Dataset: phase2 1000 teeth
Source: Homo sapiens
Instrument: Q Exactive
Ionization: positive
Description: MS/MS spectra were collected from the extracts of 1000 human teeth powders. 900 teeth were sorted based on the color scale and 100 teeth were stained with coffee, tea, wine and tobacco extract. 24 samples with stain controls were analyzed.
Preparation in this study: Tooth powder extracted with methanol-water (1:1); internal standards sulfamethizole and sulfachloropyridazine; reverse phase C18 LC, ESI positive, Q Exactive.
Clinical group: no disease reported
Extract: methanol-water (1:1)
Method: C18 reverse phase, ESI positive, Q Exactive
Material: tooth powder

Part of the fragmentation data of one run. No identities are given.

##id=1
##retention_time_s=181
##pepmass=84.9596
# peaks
83.9019 = 12
84.9597 = 999
85.0284 = 24
85.0397 = 133
85.0476 = 22
85.0650 = 14
85.0759 = 77
85.0840 = 21
END

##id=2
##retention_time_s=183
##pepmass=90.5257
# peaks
79.0180 = 999
88.0231 = 508
END

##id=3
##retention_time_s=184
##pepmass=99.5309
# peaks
79.0178 = 472
81.0700 = 916
82.0287 = 340
82.0652 = 918
83.0128 = 321
83.0491 = 304
83.0856 = 334
87.0043 = 288
88.0041 = 999
97.0092 = 296
END

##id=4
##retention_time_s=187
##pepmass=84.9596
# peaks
84.9597 = 999
85.0283 = 30
85.0397 = 178
85.0475 = 57
85.0761 = 79
85.0842 = 13
END

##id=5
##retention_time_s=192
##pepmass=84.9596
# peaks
84.9597 = 999
85.0284 = 21
85.0396 = 167
85.0650 = 15
85.0761 = 77
END

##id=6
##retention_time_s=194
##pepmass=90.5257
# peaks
79.0179 = 999
85.8832 = 41
88.0231 = 419
END

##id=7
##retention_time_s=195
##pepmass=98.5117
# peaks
77.9988 = 107
81.0700 = 33
82.0289 = 26
87.0040 = 999
90.9477 = 153
END

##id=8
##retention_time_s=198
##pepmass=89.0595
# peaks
87.0039 = 999
END

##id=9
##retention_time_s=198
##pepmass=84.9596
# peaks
84.9597 = 999
85.0285 = 28
85.0396 = 203
85.0473 = 29
85.0761 = 102
85.0843 = 15
END

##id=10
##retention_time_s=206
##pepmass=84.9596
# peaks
84.9597 = 999
85.0284 = 27
85.0398 = 165
85.0473 = 21
85.0645 = 21
85.0761 = 82
END

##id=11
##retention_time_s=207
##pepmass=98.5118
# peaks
87.0040 = 999
90.9478 = 153
96.0091 = 62
END

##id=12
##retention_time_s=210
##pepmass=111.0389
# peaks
79.0180 = 999
83.0603 = 310
87.0039 = 288
88.0042 = 811
88.0231 = 557
94.0287 = 775
97.0094 = 500
END

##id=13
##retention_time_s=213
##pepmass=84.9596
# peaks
84.9597 = 999
85.0397 = 241
85.0475 = 32
85.0648 = 25
85.0760 = 136
85.0840 = 18
END

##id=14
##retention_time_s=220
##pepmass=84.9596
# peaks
84.9597 = 999
85.0283 = 34
85.0396 = 195
85.0649 = 20
85.0762 = 126
85.0839 = 24
END

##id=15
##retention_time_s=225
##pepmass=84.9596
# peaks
84.9597 = 999
85.0285 = 38
85.0396 = 241
85.0760 = 159
END

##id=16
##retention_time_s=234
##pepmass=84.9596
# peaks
84.9597 = 999
85.0285 = 61
85.0397 = 421
85.0475 = 54
85.0760 = 323
END

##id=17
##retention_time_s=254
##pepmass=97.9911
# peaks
77.9986 = 62
81.0447 = 102
87.0041 = 999
90.9475 = 252
96.0096 = 62
END

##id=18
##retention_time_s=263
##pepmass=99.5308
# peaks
81.0448 = 308
81.0698 = 454
82.0287 = 999
82.0650 = 824
83.0128 = 964
83.0491 = 362
88.0041 = 819
97.0094 = 898
END

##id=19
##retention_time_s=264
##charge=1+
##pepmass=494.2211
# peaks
91.0541 = 252
92.0259 = 15
116.1067 = 12
348.1724 = 13
384.1483 = 110
386.1645 = 49
402.1592 = 128
494.2214 = 999
END

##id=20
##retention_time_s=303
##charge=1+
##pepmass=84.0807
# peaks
75.3306 = 41
84.0809 = 999
END

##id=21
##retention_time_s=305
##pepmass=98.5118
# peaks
81.0448 = 116
82.0285 = 64
87.0040 = 999
90.9477 = 301
END

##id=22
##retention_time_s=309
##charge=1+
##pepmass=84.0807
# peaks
82.0720 = 50
84.0808 = 999
END

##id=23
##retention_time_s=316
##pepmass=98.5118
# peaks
81.0702 = 126
87.0042 = 999
90.9476 = 215
96.0096 = 113
END

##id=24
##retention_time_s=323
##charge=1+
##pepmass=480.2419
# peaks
84.0807 = 7
86.0599 = 6
91.0540 = 405
114.0911 = 6
116.1067 = 8
125.0149 = 9
134.0960 = 9
135.1038 = 7
301.1109 = 46
354.2186 = 16
388.1795 = 446
480.2419 = 999
END

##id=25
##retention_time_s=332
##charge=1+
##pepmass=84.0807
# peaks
84.0444 = 999
84.0557 = 211
84.0808 = 708
END

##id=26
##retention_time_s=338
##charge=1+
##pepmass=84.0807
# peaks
79.5390 = 46
84.0808 = 999
END

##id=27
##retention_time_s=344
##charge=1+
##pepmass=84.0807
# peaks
77.8922 = 54
84.0809 = 999
END

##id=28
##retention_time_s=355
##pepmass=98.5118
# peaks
81.0448 = 201
87.0041 = 999
END

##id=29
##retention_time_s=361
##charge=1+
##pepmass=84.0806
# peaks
75.2840 = 49
84.0807 = 999
END

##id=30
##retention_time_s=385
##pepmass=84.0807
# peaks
84.0444 = 999
84.0556 = 160
84.0808 = 735
END

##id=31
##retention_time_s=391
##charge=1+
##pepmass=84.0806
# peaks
82.6940 = 40
84.0444 = 999
84.0559 = 339
84.0807 = 711
END

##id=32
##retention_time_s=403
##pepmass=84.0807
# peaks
84.0443 = 735
84.0555 = 360
84.0807 = 999
END

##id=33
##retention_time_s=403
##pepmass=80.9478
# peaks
75.0199 = 43
79.0544 = 224
80.9478 = 999
END

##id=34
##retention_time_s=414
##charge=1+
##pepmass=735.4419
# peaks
86.0963 = 93
124.9996 = 62
184.0730 = 999
185.0766 = 166
219.1743 = 36
735.4440 = 305
END

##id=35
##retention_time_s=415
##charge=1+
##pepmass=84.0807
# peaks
84.0443 = 704
84.0557 = 363
84.0637 = 210
84.0807 = 999
END

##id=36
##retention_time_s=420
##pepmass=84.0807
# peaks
84.0444 = 497
84.0557 = 366
84.0636 = 296
84.0807 = 999
END

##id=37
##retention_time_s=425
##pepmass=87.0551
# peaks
82.2434 = 16
87.0552 = 999
END

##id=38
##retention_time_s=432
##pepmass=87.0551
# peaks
78.1051 = 17
87.0553 = 999
END

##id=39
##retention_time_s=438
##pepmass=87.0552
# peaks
78.5557 = 25
80.1509 = 30
87.0552 = 999
END

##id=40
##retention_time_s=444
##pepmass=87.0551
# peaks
85.8834 = 45
87.0552 = 999
87.0635 = 235
87.0918 = 104
END
